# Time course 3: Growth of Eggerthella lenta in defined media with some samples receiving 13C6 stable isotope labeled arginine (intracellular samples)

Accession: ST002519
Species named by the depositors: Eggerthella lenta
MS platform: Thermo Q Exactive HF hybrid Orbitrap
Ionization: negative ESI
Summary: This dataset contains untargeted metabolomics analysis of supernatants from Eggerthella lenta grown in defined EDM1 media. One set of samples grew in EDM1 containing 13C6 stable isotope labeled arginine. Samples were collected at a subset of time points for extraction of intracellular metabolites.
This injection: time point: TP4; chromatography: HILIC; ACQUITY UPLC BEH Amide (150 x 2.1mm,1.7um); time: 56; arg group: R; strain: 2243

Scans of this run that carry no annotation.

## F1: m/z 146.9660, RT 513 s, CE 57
#m/e,rel_int [%]
61.9883,100.0
102.9486,6.2
123.9463,6.6

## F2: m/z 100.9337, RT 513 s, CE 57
#m/e,rel_int [%]
99.9259,100.0
100.9258,4.9
100.9332,0.9
100.9459,0.8
100.9609,0.7

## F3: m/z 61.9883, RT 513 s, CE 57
#m/e,rel_int [%]
61.9883,100.0

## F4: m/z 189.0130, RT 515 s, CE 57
#m/e,rel_int [%]
61.9883,100.0
99.9261,3.6
100.9260,11.2
104.0353,13.2
116.9207,5.6
189.0140,3.5

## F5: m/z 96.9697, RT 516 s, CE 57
#m/e,rel_int [%]
78.9591,100.0
96.9696,15.4

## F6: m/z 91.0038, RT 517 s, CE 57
#m/e,rel_int [%]
50.2854,100.0
54.1872,92.1
85.7206,82.5

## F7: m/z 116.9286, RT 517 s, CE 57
#m/e,rel_int [%]
73.0295,17.3
99.9259,76.6
100.9259,2.8
116.9286,100.0

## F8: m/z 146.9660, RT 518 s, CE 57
#m/e,rel_int [%]
61.9883,100.0

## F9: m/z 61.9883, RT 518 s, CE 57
#m/e,rel_int [%]
61.9883,100.0

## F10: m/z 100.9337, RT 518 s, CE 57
#m/e,rel_int [%]
99.9259,100.0
100.9260,5.5
100.9332,0.9
100.9464,0.6
100.9609,0.6

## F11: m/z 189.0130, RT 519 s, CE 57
#m/e,rel_int [%]
61.9883,100.0
99.9257,3.6
100.9261,9.3
104.0353,11.0
116.9206,3.8

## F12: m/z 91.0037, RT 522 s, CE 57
#m/e,rel_int [%]
83.9837,100.0
88.3901,76.0

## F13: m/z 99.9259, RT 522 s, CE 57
#m/e,rel_int [%]
55.5834,1.5
66.9883,1.6
72.6075,1.3
99.9258,100.0

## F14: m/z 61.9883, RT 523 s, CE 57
#m/e,rel_int [%]
61.9883,100.0

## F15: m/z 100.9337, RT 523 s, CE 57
#m/e,rel_int [%]
99.9051,1.5
99.9258,100.0
100.9261,5.5
100.9334,1.0
100.9460,1.0
100.9606,0.6

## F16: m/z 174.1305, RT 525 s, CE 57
#m/e,rel_int [%]
131.0826,100.0

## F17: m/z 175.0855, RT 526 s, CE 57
#m/e,rel_int [%]
131.0827,30.3
132.0865,100.0
133.0872,3.6

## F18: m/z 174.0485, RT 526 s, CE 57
#m/e,rel_int [%]
131.0826,100.0

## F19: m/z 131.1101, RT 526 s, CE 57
#m/e,rel_int [%]
104.9140,100.0
131.1118,99.8

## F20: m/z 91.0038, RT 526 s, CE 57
#m/e,rel_int [%]
50.1683,75.9
50.5388,100.0
51.3546,68.7
52.1954,75.3

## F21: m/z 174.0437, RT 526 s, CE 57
#m/e,rel_int [%]
131.0826,100.0

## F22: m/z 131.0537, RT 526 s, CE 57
#m/e,rel_int [%]
83.0615,100.0
113.0721,80.6

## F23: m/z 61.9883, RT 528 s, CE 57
#m/e,rel_int [%]
61.9883,100.0

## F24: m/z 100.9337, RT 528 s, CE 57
#m/e,rel_int [%]
99.9259,100.0
99.9460,1.6
100.9259,4.5
100.9335,1.7
100.9604,1.0

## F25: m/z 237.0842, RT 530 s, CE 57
#m/e,rel_int [%]
61.9883,100.0

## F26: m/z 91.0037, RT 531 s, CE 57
#m/e,rel_int [%]
57.8513,100.0
63.3209,90.5
65.9359,83.3
67.1643,83.1

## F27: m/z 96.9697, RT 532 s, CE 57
#m/e,rel_int [%]
78.9591,100.0
96.9697,14.1

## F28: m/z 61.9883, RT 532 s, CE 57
#m/e,rel_int [%]
61.9883,100.0

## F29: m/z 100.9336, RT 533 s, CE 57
#m/e,rel_int [%]
99.9258,100.0
99.9481,1.1
100.9260,4.9
100.9328,1.3

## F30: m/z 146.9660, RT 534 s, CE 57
#m/e,rel_int [%]
61.9883,100.0
87.9254,5.5
102.9490,8.0
118.9244,3.5
123.9463,9.5

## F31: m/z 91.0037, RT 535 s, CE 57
#m/e,rel_int [%]
89.5280,100.0

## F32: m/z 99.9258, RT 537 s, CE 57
#m/e,rel_int [%]
99.9259,100.0

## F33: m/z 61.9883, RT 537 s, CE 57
#m/e,rel_int [%]
61.9883,100.0

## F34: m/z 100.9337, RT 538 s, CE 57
#m/e,rel_int [%]
90.9751,56.8
100.9332,100.0

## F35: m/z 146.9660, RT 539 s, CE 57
#m/e,rel_int [%]
61.9883,100.0
123.9463,3.0

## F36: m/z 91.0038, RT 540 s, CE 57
#m/e,rel_int [%]
50.9250,75.5
51.0782,89.4
60.9516,82.0
61.0508,84.5
74.1092,93.2
86.1035,87.0
87.0585,92.5
88.0261,100.0

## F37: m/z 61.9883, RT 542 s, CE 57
#m/e,rel_int [%]
61.9883,100.0

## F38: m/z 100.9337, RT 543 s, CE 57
#m/e,rel_int [%]
99.9044,0.6
99.9259,100.0
100.9260,5.0
100.9332,1.0
100.9455,1.2

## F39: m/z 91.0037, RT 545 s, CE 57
#m/e,rel_int [%]
63.4761,97.7
72.3590,96.1
79.2706,100.0

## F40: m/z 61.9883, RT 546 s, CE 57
#m/e,rel_int [%]
61.9883,100.0

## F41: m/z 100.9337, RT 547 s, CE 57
#m/e,rel_int [%]
99.9258,100.0
99.9480,1.1
100.9261,6.2
100.9333,1.0
100.9461,1.0
100.9609,0.7

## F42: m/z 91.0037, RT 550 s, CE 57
#m/e,rel_int [%]
66.1216,100.0
66.5254,94.6
67.6785,82.8
72.5492,93.4
86.8917,93.8

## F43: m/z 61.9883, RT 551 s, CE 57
#m/e,rel_int [%]
61.9883,100.0

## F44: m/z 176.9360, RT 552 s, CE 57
#m/e,rel_int [%]
78.9591,100.0
158.9254,16.3
176.9359,16.0

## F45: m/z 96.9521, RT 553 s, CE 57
#m/e,rel_int [%]
78.9591,100.0

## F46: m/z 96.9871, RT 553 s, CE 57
#m/e,rel_int [%]
78.9591,100.0

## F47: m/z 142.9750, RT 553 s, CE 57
#m/e,rel_int [%]
51.6285,95.6
54.7284,90.2
56.3291,91.6
56.4446,100.0

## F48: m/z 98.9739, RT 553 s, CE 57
#m/e,rel_int [%]
78.9591,33.1
80.9633,100.0
98.9739,18.0

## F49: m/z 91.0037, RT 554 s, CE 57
#m/e,rel_int [%]
50.6644,100.0
66.1682,88.4
67.0132,76.9

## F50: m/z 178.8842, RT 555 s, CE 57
#m/e,rel_int [%]
78.9591,100.0
80.9633,12.2
160.9295,4.4

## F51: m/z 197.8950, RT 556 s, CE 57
#m/e,rel_int [%]
78.9591,71.9
100.9258,3.3
117.9284,5.1
197.8951,100.0

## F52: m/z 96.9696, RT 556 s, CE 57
#m/e,rel_int [%]
78.9591,100.0
96.9697,12.8

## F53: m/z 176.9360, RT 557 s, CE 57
#m/e,rel_int [%]
78.9591,100.0
158.9254,17.8
176.9359,18.0

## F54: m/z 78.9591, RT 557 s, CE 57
#m/e,rel_int [%]
78.9591,100.0

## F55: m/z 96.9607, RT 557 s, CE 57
#m/e,rel_int [%]
78.9591,100.0

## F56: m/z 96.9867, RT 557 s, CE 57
#m/e,rel_int [%]
78.9591,100.0

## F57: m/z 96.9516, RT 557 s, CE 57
#m/e,rel_int [%]
78.9591,100.0

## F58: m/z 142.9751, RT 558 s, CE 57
#m/e,rel_int [%]
52.4610,89.0
62.4101,84.4
70.7155,89.7
86.2447,95.8
135.6756,100.0

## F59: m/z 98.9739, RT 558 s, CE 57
#m/e,rel_int [%]
78.9591,38.4
80.9633,100.0
98.9739,19.0

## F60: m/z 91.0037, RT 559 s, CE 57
#m/e,rel_int [%]
61.7622,100.0
